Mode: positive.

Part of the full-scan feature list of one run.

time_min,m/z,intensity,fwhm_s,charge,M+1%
11.22,392.171,1.6e1,4,-,-
11.24,1014.454,1.6e1,5,-,-
11.24,642.191,1.6e1,4,-,-
11.25,997.551,3.0e1,2,-,-
11.26,1014.712,2.0e1,3,-,-
11.26,1352.957,1.6e1,2,-,-
11.26,601.226,6.4e1,3,-,-
11.26,287.618,2.8e1,2,-,-
11.26,597.275,1.8e1,4,-,-
11.27,633.159,7.3e1,4,1,42
11.27,619.215,3.5e1,6,1,63
11.27,1039.588,2.7e1,6,-,-
11.27,128.957,2.6e1,14,-,-
11.27,184.071,1.9e1,6,-,-
11.27,546.753,1.5e1,5,-,-
11.28,452.219,8.1e1,5,-,-
11.28,561.240,7.9e1,6,-,-
11.28,412.187,6.1e1,5,-,-
11.28,632.146,5.8e1,8,-,-
11.28,603.203,2.8e1,6,-,-
11.28,288.615,2.7e1,4,-,-
11.28,335.143,1.9e1,4,-,-
11.29,112.521,2.0e1,12,-,-
11.29,158.003,1.9e1,5,-,-
11.29,413.203,1.5e1,5,-,-
11.32,601.217,5.1e1,3,-,-
11.32,596.268,4.3e1,7,-,-
11.32,115.970,2.0e1,7,-,-
11.33,546.320,4.8e1,8,-,-
11.34,560.339,4.3e1,7,-,-
11.34,406.154,1.6e1,4,-,-
11.35,524.260,4.5e1,4,-,-
11.35,440.251,3.2e1,3,-,-
11.35,553.233,2.0e1,7,-,-
11.35,130.969,1.7e1,9,-,-
11.36,337.259,6.3e1,14,-,-
11.36,569.202,3.0e1,5,-,-
11.36,471.194,2.3e1,6,-,-
11.36,1051.530,2.3e1,5,-,-
11.36,776.372,2.2e1,9,-,-
11.36,184.985,2.1e1,8,-,-
11.37,141.962,3.4e1,3,-,-
11.37,139.992,2.8e1,4,-,-
11.37,696.372,4.9e1,7,-,-
11.37,703.332,2.0e1,6,-,-
11.38,261.216,6.5e1,3,-,-
11.38,355.264,5.5e1,4,-,-
11.39,355.272,4.7e1,5,-,-
11.39,139.988,2.8e1,4,-,-
11.40,482.293,7.0e1,6,-,-
11.40,337.255,6.5e1,9,-,-
11.40,483.306,2.5e1,4,-,-
11.41,366.354,1.5e1,3,-,-
11.42,100.513,3.3e1,22,-,-
11.42,111.524,2.2e1,18,-,-
11.42,182.965,1.6e1,7,-,-
11.43,558.136,6.0e1,7,-,-
11.43,158.009,1.9e1,3,-,-
11.44,1009.418,8.1e1,6,1,48
11.44,560.136,3.5e1,3,-,-
11.44,338.261,1.9e1,8,-,-
11.44,403.132,1.8e1,7,-,-
11.45,561.143,7.3e1,7,1,46
11.45,559.140,4.9e1,7,-,-
11.45,1004.437,3.8e1,4,-,-
11.45,506.228,3.8e1,5,-,-
11.45,1031.423,2.5e1,5,-,-
11.45,211.033,1.9e1,6,-,-
11.45,1007.440,1.6e1,6,-,-
11.46,1033.406,2.5e1,5,-,-
11.46,186.954,1.9e1,5,-,-
11.46,535.183,1.9e1,7,-,-
11.46,282.085,1.5e1,6,-,-
11.47,229.043,5.5e1,8,-,-
11.47,471.221,4.8e1,5,-,-
11.47,293.201,3.9e1,5,-,-
11.47,1037.386,3.1e1,5,-,-
11.47,155.009,2.7e1,4,-,-
11.47,533.173,2.2e1,4,-,-
11.47,1063.346,2.1e1,7,-,-
11.47,352.137,2.0e1,4,-,-
11.48,577.180,3.1e1,4,-,-
11.48,366.359,2.3e1,3,-,-
11.48,281.081,2.0e1,5,-,-
11.48,528.217,4.5e1,3,-,-
11.48,1035.378,3.1e1,3,-,-
11.48,1461.696,2.8e1,3,-,-
11.49,534.177,4.0e1,4,-,-
11.49,508.240,3.3e1,6,-,-
11.49,140.997,1.5e1,6,-,-
11.50,526.239,5.1e1,3,-,-
11.50,461.263,4.1e1,3,-,-
11.50,1048.488,3.0e1,4,-,-
11.50,1050.455,2.0e1,4,-,-
11.51,413.196,2.8e1,4,-,-
11.52,1081.439,2.6e1,3,-,-
11.53,1061.556,7.3e1,4,-,-
11.53,619.215,4.5e1,4,-,-
11.53,278.611,3.0e1,3,-,-
11.53,139.989,2.6e1,5,-,-
